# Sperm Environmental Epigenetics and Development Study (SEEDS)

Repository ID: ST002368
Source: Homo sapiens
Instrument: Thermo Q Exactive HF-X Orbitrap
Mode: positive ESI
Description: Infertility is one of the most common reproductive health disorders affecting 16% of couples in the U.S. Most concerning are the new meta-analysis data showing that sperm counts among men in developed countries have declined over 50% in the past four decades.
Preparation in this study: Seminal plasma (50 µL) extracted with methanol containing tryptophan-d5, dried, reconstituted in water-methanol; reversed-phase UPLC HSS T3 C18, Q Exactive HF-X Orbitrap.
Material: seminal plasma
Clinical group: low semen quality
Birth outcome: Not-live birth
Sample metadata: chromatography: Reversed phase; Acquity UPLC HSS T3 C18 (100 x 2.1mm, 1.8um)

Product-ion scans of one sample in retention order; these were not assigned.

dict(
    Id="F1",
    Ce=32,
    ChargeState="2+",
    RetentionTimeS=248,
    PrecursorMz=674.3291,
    peaks=[(129.103, 1250), (227.066, 909), (355.164, 693), (477.240, 559), (552.294, 719), (576.314, 891), (665.324, 1586), (665.823, 655), (674.328, 10000), (691.338, 814)]
)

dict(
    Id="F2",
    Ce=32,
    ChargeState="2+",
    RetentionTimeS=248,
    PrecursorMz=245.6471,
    peaks=[(74.060, 2026), (84.081, 1652), (129.103, 2744), (183.912, 10000), (185.928, 1632), (199.944, 3210), (201.924, 2115), (213.961, 3860), (217.954, 4080), (231.972, 1654)]
)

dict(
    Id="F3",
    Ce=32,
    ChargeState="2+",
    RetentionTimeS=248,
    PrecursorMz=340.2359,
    peaks=[(84.081, 4114), (98.083, 3152), (98.097, 3682), (112.112, 3499), (207.111, 3057), (212.150, 2920), (221.158, 3965), (280.215, 10000), (331.232, 5996), (331.728, 2808)]
)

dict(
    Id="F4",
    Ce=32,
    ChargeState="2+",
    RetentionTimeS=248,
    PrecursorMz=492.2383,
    peaks=[(70.065, 2651), (84.080, 1993), (86.096, 2012), (110.072, 5747), (129.102, 2764), (207.124, 2142), (236.067, 2018), (421.719, 1670), (483.236, 1412), (492.239, 10000)]
)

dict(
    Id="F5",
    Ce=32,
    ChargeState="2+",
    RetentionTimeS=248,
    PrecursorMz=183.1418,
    peaks=[(69.034, 3789), (104.963, 5840), (105.935, 4443), (112.113, 3960), (132.959, 7695), (133.028, 10000), (137.061, 3557), (150.966, 9829), (165.055, 6128), (166.052, 5029)]
)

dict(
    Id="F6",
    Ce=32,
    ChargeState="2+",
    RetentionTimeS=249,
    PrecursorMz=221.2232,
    peaks=[(58.065, 1226), (84.081, 3599), (84.960, 2181), (85.076, 2150), (90.977, 1917), (112.112, 10000), (129.139, 5503), (161.013, 1624), (221.224, 1307), (313.308, 2632)]
)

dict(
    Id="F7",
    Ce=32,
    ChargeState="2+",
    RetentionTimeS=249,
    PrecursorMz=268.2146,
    peaks=[(58.065, 2037), (84.081, 2600), (112.112, 3694), (213.163, 1260), (250.695, 3376), (259.702, 10000), (260.203, 2561), (268.215, 9849), (407.292, 2417), (478.363, 995)]
)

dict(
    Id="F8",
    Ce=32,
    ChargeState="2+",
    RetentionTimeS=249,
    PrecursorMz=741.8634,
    peaks=[(110.072, 1129), (129.102, 2727), (157.097, 1165), (185.092, 1108), (187.144, 4475), (445.239, 2074), (629.788, 2954), (634.798, 10000), (635.297, 4060), (741.866, 5781)]
)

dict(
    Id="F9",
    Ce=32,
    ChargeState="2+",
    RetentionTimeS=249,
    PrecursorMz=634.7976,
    peaks=[(101.071, 680), (110.072, 1223), (129.102, 1165), (157.098, 671), (216.098, 562), (218.151, 692), (590.275, 756), (625.796, 649), (626.288, 726), (634.797, 10000)]
)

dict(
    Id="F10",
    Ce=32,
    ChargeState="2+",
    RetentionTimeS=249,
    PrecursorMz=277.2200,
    peaks=[(84.081, 3188), (112.112, 4761), (124.992, 2489), (143.001, 2531), (218.868, 2796), (250.697, 3135), (259.099, 10000), (259.703, 3033), (268.215, 6031), (268.711, 3305)]
)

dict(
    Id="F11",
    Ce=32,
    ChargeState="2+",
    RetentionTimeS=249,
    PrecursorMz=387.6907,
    peaks=[(84.045, 2578), (86.097, 10000), (87.055, 1271), (88.039, 2001), (132.102, 4822), (247.129, 1517), (254.124, 2242), (271.152, 1688), (528.252, 1344), (643.280, 2238)]
)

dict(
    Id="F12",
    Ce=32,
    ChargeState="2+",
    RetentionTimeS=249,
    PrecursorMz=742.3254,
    peaks=[(129.102, 5742), (157.097, 2563), (187.144, 5254), (295.141, 2169), (445.241, 5625), (629.787, 5562), (630.288, 2268), (634.798, 10000), (635.299, 5371), (946.425, 2571)]
)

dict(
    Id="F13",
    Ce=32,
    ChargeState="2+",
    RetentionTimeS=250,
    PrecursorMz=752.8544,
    peaks=[(129.102, 10000), (157.097, 3255), (186.123, 3348), (187.146, 4097), (603.253, 3290), (640.776, 3159), (645.793, 3772), (675.231, 4817), (744.800, 3082), (968.418, 2911)]
)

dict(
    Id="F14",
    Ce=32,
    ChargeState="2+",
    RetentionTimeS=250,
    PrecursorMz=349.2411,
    peaks=[(84.081, 6445), (176.092, 5928), (221.154, 4509), (247.051, 9097), (280.215, 8647), (292.046, 4319), (331.235, 4390), (335.091, 10000), (340.239, 7744), (504.381, 5190)]
)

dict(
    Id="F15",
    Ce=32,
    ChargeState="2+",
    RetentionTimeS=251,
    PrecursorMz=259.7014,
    peaks=[(84.081, 3438), (112.112, 3655), (128.002, 2664), (146.012, 1638), (183.912, 1648), (219.072, 1847), (227.937, 2391), (250.697, 3674), (259.702, 10000), (277.079, 9990)]
)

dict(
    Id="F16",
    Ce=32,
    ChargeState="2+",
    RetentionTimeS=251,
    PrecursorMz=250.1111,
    peaks=[(112.113, 4381), (112.677, 1984), (121.064, 10000), (130.050, 8965), (188.969, 3564), (206.980, 6031), (227.450, 2500), (232.076, 4888), (236.993, 4435), (327.434, 1993)]
)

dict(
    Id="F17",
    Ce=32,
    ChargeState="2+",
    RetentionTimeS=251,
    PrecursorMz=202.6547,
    peaks=[(85.076, 1737), (98.024, 1822), (112.112, 10000), (116.034, 1808), (124.076, 1727), (129.139, 8721), (142.086, 1951), (146.097, 4912), (184.097, 3696), (192.102, 6906)]
)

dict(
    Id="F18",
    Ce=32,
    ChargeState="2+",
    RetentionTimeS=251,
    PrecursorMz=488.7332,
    peaks=[(72.081, 10000), (84.045, 2805), (84.081, 1475), (102.055, 1350), (106.050, 5854), (129.102, 3469), (240.134, 1292), (337.151, 1666), (355.161, 4690), (754.337, 2825)]
)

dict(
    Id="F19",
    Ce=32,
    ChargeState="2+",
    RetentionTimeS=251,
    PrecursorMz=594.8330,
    peaks=[(84.081, 2803), (129.102, 8164), (130.050, 1278), (147.077, 1718), (186.124, 1952), (234.109, 1882), (585.830, 4038), (586.323, 5894), (586.816, 1792), (594.835, 10000)]
)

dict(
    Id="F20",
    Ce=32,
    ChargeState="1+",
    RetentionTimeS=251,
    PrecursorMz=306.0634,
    peaks=[(144.994, 754), (161.985, 1782), (162.021, 758), (184.006, 1440), (216.032, 956), (226.016, 4202), (234.042, 2036), (244.027, 4414), (274.037, 5488), (292.048, 10000)]
)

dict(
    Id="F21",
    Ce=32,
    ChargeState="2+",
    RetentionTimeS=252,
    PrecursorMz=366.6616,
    peaks=[(84.044, 10000), (84.080, 3237), (86.097, 3994), (88.039, 4231), (102.055, 3835), (110.071, 5625), (130.048, 5635), (147.076, 4636), (201.123, 8550), (295.116, 2878)]
)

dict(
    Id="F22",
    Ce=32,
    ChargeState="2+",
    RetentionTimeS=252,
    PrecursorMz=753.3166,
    peaks=[(107.167, 2568), (129.103, 8121), (157.098, 3556), (187.145, 9528), (277.427, 2796), (348.005, 3362), (353.960, 3077), (645.796, 10000), (646.289, 4046)]
)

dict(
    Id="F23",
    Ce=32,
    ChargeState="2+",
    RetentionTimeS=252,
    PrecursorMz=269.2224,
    peaks=[(58.065, 2034), (84.081, 1985), (112.112, 2959), (242.698, 815), (251.704, 2666), (260.215, 915), (260.709, 9731), (261.211, 2363), (269.222, 10000), (409.306, 2010)]
)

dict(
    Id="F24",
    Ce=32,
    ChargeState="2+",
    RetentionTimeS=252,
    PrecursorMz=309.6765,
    peaks=[(84.045, 4031), (84.081, 3953), (86.096, 7104), (102.055, 1796), (129.102, 10000), (132.102, 2496), (140.071, 2367), (240.135, 3030), (300.671, 5806), (301.170, 2024)]
)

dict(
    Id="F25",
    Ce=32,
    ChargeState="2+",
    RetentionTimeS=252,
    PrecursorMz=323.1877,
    peaks=[(70.065, 1019), (84.045, 797), (86.097, 1001), (90.055, 1056), (216.048, 1327), (257.640, 1046), (266.646, 4321), (267.147, 846), (314.183, 2042), (323.190, 10000)]
)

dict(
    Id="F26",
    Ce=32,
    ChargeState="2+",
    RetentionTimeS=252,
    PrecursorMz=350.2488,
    peaks=[(84.081, 3054), (98.097, 4802), (158.081, 3098), (176.092, 7197), (213.163, 3289), (221.150, 2776), (281.222, 10000), (332.238, 5972), (341.243, 5693), (506.396, 3977)]
)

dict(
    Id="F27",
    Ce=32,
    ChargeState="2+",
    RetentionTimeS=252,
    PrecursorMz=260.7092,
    peaks=[(58.066, 779), (84.081, 1929), (112.112, 3052), (223.175, 659), (242.698, 969), (251.704, 3992), (252.205, 1140), (260.710, 10000), (391.295, 729), (409.306, 1539)]
)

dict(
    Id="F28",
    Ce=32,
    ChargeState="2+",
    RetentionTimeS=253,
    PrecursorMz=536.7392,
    peaks=[(84.081, 3998), (98.097, 2780), (112.112, 10000), (129.139, 6523), (207.138, 2409), (319.227, 1491), (392.279, 2307), (409.306, 5297), (463.353, 3386), (519.426, 2309)]
)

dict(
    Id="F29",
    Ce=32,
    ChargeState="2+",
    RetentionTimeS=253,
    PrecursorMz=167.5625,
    peaks=[(74.938, 1266), (84.960, 10000), (90.948, 1971), (91.940, 2595), (102.948, 2118), (104.948, 7871), (105.935, 1481), (106.964, 9531), (121.084, 2462), (152.970, 1620)]
)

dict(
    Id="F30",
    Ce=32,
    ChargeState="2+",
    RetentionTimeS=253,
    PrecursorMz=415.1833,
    peaks=[(72.081, 5488), (84.045, 4226), (110.072, 10000), (129.103, 4277), (175.120, 4219), (253.095, 4763), (390.209, 3906), (406.175, 3904), (415.178, 9634), (577.269, 5469)]
)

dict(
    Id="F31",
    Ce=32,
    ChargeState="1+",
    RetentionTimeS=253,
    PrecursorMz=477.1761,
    peaks=[(70.065, 5352), (84.045, 3403), (84.080, 3508), (110.071, 6763), (129.101, 3799), (207.217, 2856), (258.069, 5938), (276.074, 10000), (477.183, 6113)]
)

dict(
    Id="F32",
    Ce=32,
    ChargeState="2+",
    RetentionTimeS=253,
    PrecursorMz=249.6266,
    peaks=[(110.071, 6965), (132.081, 7583), (144.081, 7013), (159.092, 5755), (170.060, 7559), (189.600, 10000), (203.597, 3320), (213.098, 4064), (235.119, 3021), (241.113, 7991)]
)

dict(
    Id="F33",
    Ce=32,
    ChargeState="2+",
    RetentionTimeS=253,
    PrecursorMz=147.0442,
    peaks=[(58.065, 908), (84.081, 2617), (91.054, 1985), (112.112, 1393), (119.050, 8521), (119.087, 908), (130.087, 1211), (132.958, 1017), (147.044, 10000), (285.089, 983)]
)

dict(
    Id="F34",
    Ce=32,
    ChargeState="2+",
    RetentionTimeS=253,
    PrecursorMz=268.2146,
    peaks=[(58.065, 4180), (84.081, 4829), (112.112, 5381), (250.696, 2666), (251.704, 2637), (259.702, 9443), (260.205, 2861), (260.709, 8149), (268.215, 10000), (407.289, 2539)]
)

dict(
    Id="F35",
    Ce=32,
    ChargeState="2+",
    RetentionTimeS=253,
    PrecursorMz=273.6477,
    peaks=[(70.065, 1772), (84.044, 10000), (86.097, 6875), (110.072, 1683), (112.087, 1490), (255.636, 2153), (286.151, 1653), (288.203, 2395), (397.182, 4890), (399.234, 2085)]
)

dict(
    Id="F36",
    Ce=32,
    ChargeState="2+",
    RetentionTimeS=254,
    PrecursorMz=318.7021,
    peaks=[(84.081, 3672), (110.071, 1370), (156.076, 1167), (278.180, 1008), (287.186, 2834), (287.688, 1098), (296.193, 1255), (309.695, 1243), (318.702, 10000), (352.250, 1117)]
)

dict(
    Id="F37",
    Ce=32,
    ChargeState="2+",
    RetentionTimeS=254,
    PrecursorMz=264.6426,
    peaks=[(70.065, 2458), (84.044, 10000), (86.096, 5718), (112.087, 1851), (206.082, 3613), (241.006, 1181), (286.152, 1987), (288.202, 1851), (397.182, 3855), (399.234, 1887)]
)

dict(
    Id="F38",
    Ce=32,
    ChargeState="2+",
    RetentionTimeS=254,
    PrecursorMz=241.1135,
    peaks=[(110.072, 2358), (144.080, 4243), (170.061, 2839), (183.913, 10000), (189.600, 4519), (201.923, 2522), (227.020, 7026), (227.937, 3066), (229.001, 5537), (243.018, 2120)]
)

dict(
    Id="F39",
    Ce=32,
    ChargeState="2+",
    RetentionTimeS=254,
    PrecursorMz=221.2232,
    peaks=[(84.081, 4436), (84.960, 2810), (90.055, 5415), (91.059, 2944), (112.113, 8770), (129.139, 6602), (176.108, 10000), (185.099, 3787), (203.024, 2822), (203.111, 5029)]
)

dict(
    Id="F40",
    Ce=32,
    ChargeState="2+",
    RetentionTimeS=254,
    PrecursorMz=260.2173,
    peaks=[(84.081, 4623), (112.112, 7117), (183.912, 2268), (223.176, 1932), (227.938, 2284), (242.700, 1976), (251.704, 10000), (260.215, 3526), (391.290, 2294), (409.305, 3260)]
)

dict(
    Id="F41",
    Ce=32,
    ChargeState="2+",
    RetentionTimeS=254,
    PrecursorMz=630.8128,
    peaks=[(129.102, 1781), (175.119, 961), (355.163, 1096), (489.273, 1192), (508.773, 1561), (604.297, 1154), (621.806, 3308), (622.308, 2015), (630.812, 10000), (732.397, 966)]
)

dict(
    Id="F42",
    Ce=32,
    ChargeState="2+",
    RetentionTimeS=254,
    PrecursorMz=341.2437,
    peaks=[(70.066, 2958), (84.080, 6914), (98.097, 2932), (110.072, 7057), (112.112, 7124), (176.092, 3754), (272.711, 2895), (281.222, 10000), (332.751, 5549), (553.397, 2950)]
)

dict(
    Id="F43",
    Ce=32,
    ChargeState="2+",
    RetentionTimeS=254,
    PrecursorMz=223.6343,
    peaks=[(56.257, 357), (56.263, 328), (73.047, 332), (207.032, 7445), (208.033, 1722), (209.011, 2425), (210.015, 527), (226.043, 10000), (227.022, 4445), (228.021, 872)]
)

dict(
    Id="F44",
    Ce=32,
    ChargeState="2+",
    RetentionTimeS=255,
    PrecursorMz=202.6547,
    peaks=[(58.066, 345), (84.081, 431), (112.112, 6191), (129.139, 10000), (146.097, 579), (189.000, 566), (192.102, 1011)]
)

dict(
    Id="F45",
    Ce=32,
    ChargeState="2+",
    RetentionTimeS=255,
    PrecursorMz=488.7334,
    peaks=[(70.065, 4197), (72.081, 10000), (84.044, 5054), (84.081, 4585), (106.050, 5483), (110.072, 4497), (129.103, 7402), (180.088, 2549), (355.163, 2832), (754.295, 3008)]
)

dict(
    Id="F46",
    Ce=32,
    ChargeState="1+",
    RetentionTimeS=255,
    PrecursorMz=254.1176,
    peaks=[(212.069, 78), (254.118, 10000)]
)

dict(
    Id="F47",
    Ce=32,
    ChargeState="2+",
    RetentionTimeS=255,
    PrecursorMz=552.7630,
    peaks=[(84.045, 5474), (84.081, 2878), (129.103, 5840), (130.050, 7388), (147.077, 10000), (217.082, 2666), (227.067, 3782), (234.109, 7031), (337.153, 3044), (355.161, 4331)]
)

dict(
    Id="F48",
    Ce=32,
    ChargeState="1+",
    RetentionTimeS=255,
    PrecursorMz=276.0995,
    peaks=[(232.110, 10000), (276.100, 2448)]
)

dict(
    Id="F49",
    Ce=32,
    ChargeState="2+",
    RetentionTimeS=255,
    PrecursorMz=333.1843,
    peaks=[(70.065, 1583), (84.081, 3259), (86.096, 10000), (110.072, 1318), (112.112, 1719), (129.103, 5562), (129.138, 1434), (136.077, 1724), (315.193, 1700), (405.784, 1342)]
)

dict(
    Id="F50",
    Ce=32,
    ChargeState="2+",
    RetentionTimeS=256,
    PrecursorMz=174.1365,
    peaks=[(84.960, 432), (116.967, 454), (117.967, 534), (130.981, 428), (131.982, 652), (145.966, 453), (157.998, 605), (159.014, 1152), (160.014, 10000), (161.010, 2157)]
)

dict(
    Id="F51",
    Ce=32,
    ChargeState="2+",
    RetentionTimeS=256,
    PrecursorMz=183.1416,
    peaks=[(69.034, 3608), (72.938, 3577), (104.964, 5181), (105.935, 4646), (106.936, 2554), (112.113, 3394), (132.958, 7896), (149.962, 2529), (150.967, 10000), (166.052, 3772)]
)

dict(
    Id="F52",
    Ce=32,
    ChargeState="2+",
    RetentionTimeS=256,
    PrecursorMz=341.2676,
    peaks=[(70.065, 1840), (84.044, 1120), (84.081, 1508), (86.096, 2151), (110.071, 10000), (112.112, 2080), (173.128, 1704), (304.225, 995), (332.750, 1315), (341.265, 7178)]
)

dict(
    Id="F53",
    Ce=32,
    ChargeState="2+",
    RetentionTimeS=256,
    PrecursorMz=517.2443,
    peaks=[(72.081, 10000), (84.045, 6411), (84.081, 7393), (106.049, 5483), (110.071, 4734), (129.102, 9785), (141.066, 6680), (159.076, 9258), (187.072, 5166), (450.723, 3887)]
)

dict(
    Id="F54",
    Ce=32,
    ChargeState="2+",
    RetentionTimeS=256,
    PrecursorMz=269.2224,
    peaks=[(58.065, 2382), (84.081, 2397), (112.112, 3093), (242.697, 1041), (251.704, 2368), (260.215, 1049), (260.709, 9414), (261.211, 2607), (269.223, 10000), (409.307, 2357)]
)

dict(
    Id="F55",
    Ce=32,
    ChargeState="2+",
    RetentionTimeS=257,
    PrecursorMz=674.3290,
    peaks=[(129.102, 1531), (355.163, 1406), (477.242, 699), (552.294, 1322), (576.311, 1084), (665.324, 3154), (665.824, 1808), (674.329, 10000), (691.338, 1133), (819.433, 809)]
)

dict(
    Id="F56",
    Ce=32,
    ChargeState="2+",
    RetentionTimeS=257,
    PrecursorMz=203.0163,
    peaks=[(84.081, 380), (112.112, 5977), (129.139, 10000), (146.096, 305), (189.001, 579), (192.102, 398)]
)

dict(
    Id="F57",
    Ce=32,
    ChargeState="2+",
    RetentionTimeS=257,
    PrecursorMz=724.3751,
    peaks=[(110.071, 1871), (201.123, 1427), (225.099, 523), (229.118, 699), (284.138, 382), (510.259, 349), (553.779, 363), (715.868, 495), (724.377, 10000), (882.449, 389)]
)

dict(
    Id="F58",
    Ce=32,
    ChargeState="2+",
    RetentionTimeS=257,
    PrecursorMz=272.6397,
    peaks=[(84.082, 1353), (202.911, 4790), (203.886, 1570), (216.892, 1729), (218.868, 1333), (230.910, 2690), (240.892, 1479), (257.906, 1188), (258.900, 10000), (259.066, 2277)]
)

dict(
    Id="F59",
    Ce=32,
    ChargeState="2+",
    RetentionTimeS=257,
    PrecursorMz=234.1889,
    peaks=[(112.112, 6411), (129.139, 2847), (130.979, 7905), (135.945, 3960), (145.050, 2303), (148.990, 3804), (161.960, 2360), (206.041, 2534), (207.031, 10000), (255.170, 5708)]
)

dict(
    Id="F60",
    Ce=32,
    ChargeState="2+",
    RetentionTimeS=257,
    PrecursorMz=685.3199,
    peaks=[(129.102, 313), (519.768, 333), (563.285, 1525), (563.786, 641), (576.308, 362), (620.800, 573), (641.806, 634), (676.315, 1061), (676.811, 695), (685.321, 10000)]
)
